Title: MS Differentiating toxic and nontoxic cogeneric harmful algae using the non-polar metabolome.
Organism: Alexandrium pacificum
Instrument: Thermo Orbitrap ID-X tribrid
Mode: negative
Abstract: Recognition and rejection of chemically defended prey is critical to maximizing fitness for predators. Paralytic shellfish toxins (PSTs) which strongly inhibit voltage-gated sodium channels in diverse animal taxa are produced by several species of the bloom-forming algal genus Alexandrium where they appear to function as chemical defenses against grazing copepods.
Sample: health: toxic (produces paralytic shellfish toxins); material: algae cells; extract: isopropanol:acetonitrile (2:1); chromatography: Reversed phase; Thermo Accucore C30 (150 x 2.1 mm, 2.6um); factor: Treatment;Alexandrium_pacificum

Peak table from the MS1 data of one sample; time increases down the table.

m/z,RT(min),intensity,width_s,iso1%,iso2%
485.274,4.49,2.7e5,2,-,-
779.535,4.49,2.5e5,2,-,-
683.489,4.49,2.2e5,3,-,-
849.719,4.49,2.0e5,6,43,-
847.704,4.49,2.0e5,6,-,-
750.670,4.49,2.0e5,13,-,-
721.672,4.49,1.8e5,7,-,-
440.252,4.49,1.7e5,2,-,-
833.688,4.49,1.6e5,8,-,-
765.661,4.49,1.5e5,11,-,-
763.610,4.49,1.5e5,7,-,-
695.619,4.49,1.5e5,9,-,-
789.662,4.49,1.5e5,12,-,-
863.735,4.49,1.4e5,9,-,-
691.563,4.49,5.2e5,6,48,29
505.352,4.49,4.4e5,4,-,-
705.531,4.49,2.8e5,5,-,-
821.688,4.49,2.2e5,5,47,-
761.667,4.49,2.1e5,11,-,-
905.745,4.49,1.7e5,8,-,-
1120.940,4.49,1.5e5,6,-,-
775.646,4.49,1.4e5,4,-,-
991.634,4.49,1.4e5,3,-,-
647.444,4.50,7.8e5,3,-,-
735.651,4.50,4.9e5,10,57,-
928.834,4.50,3.7e5,4,74,-
751.646,4.50,2.5e5,8,61,-
903.636,4.50,2.4e5,4,-,-
737.630,4.50,1.9e5,5,-,-
744.518,4.50,1.9e5,2,-,-
510.462,4.50,1.9e5,27,-,-
159.975,4.50,1.8e5,4,-,-
967.634,4.50,1.8e5,4,-,-
875.735,4.50,1.5e5,13,-,-
844.594,4.51,8.3e5,3,39,11
649.614,4.51,5.7e5,7,-,-
793.514,4.51,2.6e5,6,-,-
649.441,4.51,2.3e5,4,45,-
763.646,4.51,2.0e5,30,51,-
983.538,4.51,1.7e5,4,-,-
811.464,4.51,1.5e5,3,-,-
725.557,4.51,1.5e5,4,-,-
586.505,4.52,9.9e5,4,40,-
678.612,4.52,7.1e5,23,23,-
739.516,4.52,5.6e5,4,52,-
721.635,4.52,3.7e5,54,-,-
749.666,4.52,3.0e5,8,-,-
775.682,4.52,2.2e5,8,-,-
791.677,4.52,2.1e5,16,-,-
803.677,4.52,1.6e5,9,-,-
779.677,4.52,1.5e5,11,66,-
833.724,4.52,1.5e5,19,-,-
622.549,4.52,1.5e5,9,-,-
951.803,4.52,1.5e5,2,-,-
778.665,4.52,1.5e5,12,-,-
717.640,4.52,1.4e5,25,-,-
631.458,4.53,7.7e5,5,44,-
293.176,4.53,5.4e5,7,18,-
829.563,4.53,4.2e5,4,59,-
717.579,4.53,3.5e5,3,47,-
763.682,4.53,3.1e5,11,49,-
1485.102,4.53,2.7e5,4,102,59
1243.934,4.53,2.3e5,4,110,35
453.395,4.53,1.5e5,4,-,-
704.547,4.54,8.3e5,4,49,13
481.463,4.54,6.1e5,9,38,-
639.484,4.54,2.0e5,6,-,-
425.364,4.54,1.8e5,4,-,-
659.598,4.54,1.7e5,7,-,-
682.526,4.54,1.5e5,4,54,-
675.465,4.55,1.1e6,6,47,12
875.553,4.55,5.5e5,4,47,15
495.479,4.55,3.9e5,7,40,-
940.613,4.55,3.6e5,6,68,28
1323.941,4.55,2.1e5,4,76,-
793.693,4.55,1.7e5,25,-,-
1271.927,4.55,1.4e5,4,-,-
640.487,4.55,1.4e5,3,-,-
1601.226,4.55,1.4e5,3,-,-
648.601,4.55,1.4e5,13,-,-
1099.273,4.56,1.0e6,4,85,71
1269.950,4.56,6.8e5,4,77,34
953.652,4.56,5.8e5,4,62,18
840.582,4.56,4.6e5,5,62,-
1385.070,4.56,3.9e5,4,79,46
841.656,4.56,3.0e5,5,47,-
577.556,4.56,1.8e5,9,-,-
551.506,4.57,3.2e5,10,35,-
1297.943,4.57,3.0e5,6,113,49
674.468,4.57,2.6e5,6,-,-
788.545,4.58,7.0e5,4,40,-
555.441,4.58,5.3e5,6,37,-
691.624,4.58,4.3e5,29,53,-
815.512,4.58,1.6e5,9,-,-
681.542,4.59,9.7e5,4,39,10
566.478,4.59,3.3e5,5,35,-
1501.140,4.59,1.7e5,3,96,-
800.589,4.60,7.6e5,5,50,14
816.540,4.60,2.3e5,6,49,-
624.520,4.60,1.5e5,5,-,-
763.514,4.61,7.6e5,4,53,29
549.490,4.61,5.5e5,8,43,-
509.459,4.61,5.2e5,26,-,-
576.499,4.61,3.6e5,4,38,-
798.610,4.62,5.4e5,4,47,-
774.573,4.62,4.1e5,4,41,-
887.520,4.62,3.3e5,4,70,-
690.493,4.62,3.1e5,4,40,-
683.489,4.62,2.8e5,3,44,-
647.598,4.62,2.6e5,24,-,-
612.476,4.62,2.5e5,4,46,42
726.500,4.62,2.1e5,5,-,-
650.536,4.62,1.9e5,3,-,-
736.483,4.62,1.9e5,4,-,-
737.486,4.62,1.5e5,3,-,-
1132.627,4.62,1.5e5,6,79,-
723.651,4.62,1.4e5,9,-,-
742.563,4.63,9.1e5,4,46,11
727.496,4.63,8.1e5,6,43,12
665.609,4.63,6.6e5,7,44,-
879.578,4.63,5.7e5,4,64,20
783.521,4.63,4.3e5,4,66,-
842.555,4.63,4.3e5,5,59,-
702.507,4.63,2.9e5,3,-,-
637.552,4.63,1.5e5,5,-,-
759.521,4.64,6.9e5,5,49,-
824.553,4.64,6.7e5,4,48,12
844.571,4.64,4.0e5,4,48,-
827.528,4.64,2.0e5,4,66,-
703.496,4.65,5.1e5,4,42,-
901.566,4.65,1.9e5,4,52,-
823.550,4.65,1.6e5,4,-,-
1135.350,4.65,1.5e5,5,-,-
749.492,4.66,3.2e5,4,44,23
873.498,4.66,2.3e5,4,66,-
702.508,4.67,7.0e5,4,38,10
802.531,4.67,3.7e5,4,-,-
734.519,4.67,2.1e5,4,31,-
849.574,4.67,1.4e5,5,49,-
644.493,4.68,7.7e5,6,40,-
780.509,4.68,3.9e5,3,51,-
1311.081,4.68,1.9e5,4,100,65
663.568,4.69,1.5e5,8,-,-
751.693,4.70,3.3e5,8,52,-
689.584,4.70,1.5e5,8,55,-
1242.015,4.70,1.5e5,3,-,-
1252.044,4.71,6.4e5,4,82,51
675.629,4.71,1.5e5,3,-,-
600.453,4.72,1.0e6,4,20,-
674.517,4.72,5.1e5,5,48,-
1214.025,4.72,2.8e5,4,98,41
760.504,4.72,2.3e5,4,61,-
1110.965,4.72,2.3e5,5,67,-
843.672,4.72,2.3e5,9,76,-
1040.568,4.72,2.0e5,4,-,-
1337.097,4.72,1.8e5,3,90,51
1039.566,4.72,1.7e5,6,-,-
733.574,4.72,1.1e6,6,45,16
1055.649,4.72,3.7e5,5,-,-
704.547,4.72,3.6e5,6,64,-
1074.621,4.72,3.6e5,6,67,26
566.478,4.72,3.1e5,3,35,-
754.563,4.72,3.0e5,5,49,-
507.443,4.72,2.1e5,6,-,-
743.532,4.72,2.1e5,4,37,-
703.527,4.72,1.9e5,6,-,-
1168.951,4.72,1.8e5,3,-,-
1123.878,4.72,1.8e5,3,86,-
937.611,4.72,1.7e5,5,72,-
806.525,4.72,1.5e5,3,-,-
1097.879,4.73,4.3e5,3,73,24
669.436,4.73,3.0e5,5,55,-
1365.058,4.73,2.4e5,3,71,43
829.521,4.74,3.3e5,4,37,-
611.446,4.75,9.0e5,5,32,-
646.472,4.75,5.0e5,6,51,-
959.913,4.75,2.1e5,4,72,-
487.441,4.76,1.1e6,5,33,28
700.479,4.76,4.0e5,6,30,30
581.515,4.76,2.0e5,6,-,-
514.460,4.76,1.9e5,7,-,-
680.591,4.76,1.5e5,3,-,-
924.657,4.77,7.1e5,5,59,24
789.529,4.77,1.4e5,5,-,-
565.456,4.78,2.6e5,6,33,-
699.476,4.79,6.8e5,6,-,-
752.515,4.79,6.0e5,6,-,-
855.537,4.79,6.0e5,5,37,-
679.624,4.79,5.2e5,11,-,-
654.531,4.79,4.2e5,5,51,-
633.473,4.79,4.1e5,5,-,-
686.477,4.79,2.7e5,5,52,42
1249.942,4.79,2.6e5,5,71,29
823.482,4.79,2.5e5,7,60,-
701.473,4.79,2.3e5,5,54,-
1085.945,4.79,2.2e5,3,63,-
867.545,4.79,1.9e5,7,-,-
524.478,4.79,1.8e5,10,-,-
1010.695,4.79,1.8e5,3,43,-
672.488,4.79,1.7e5,5,42,-
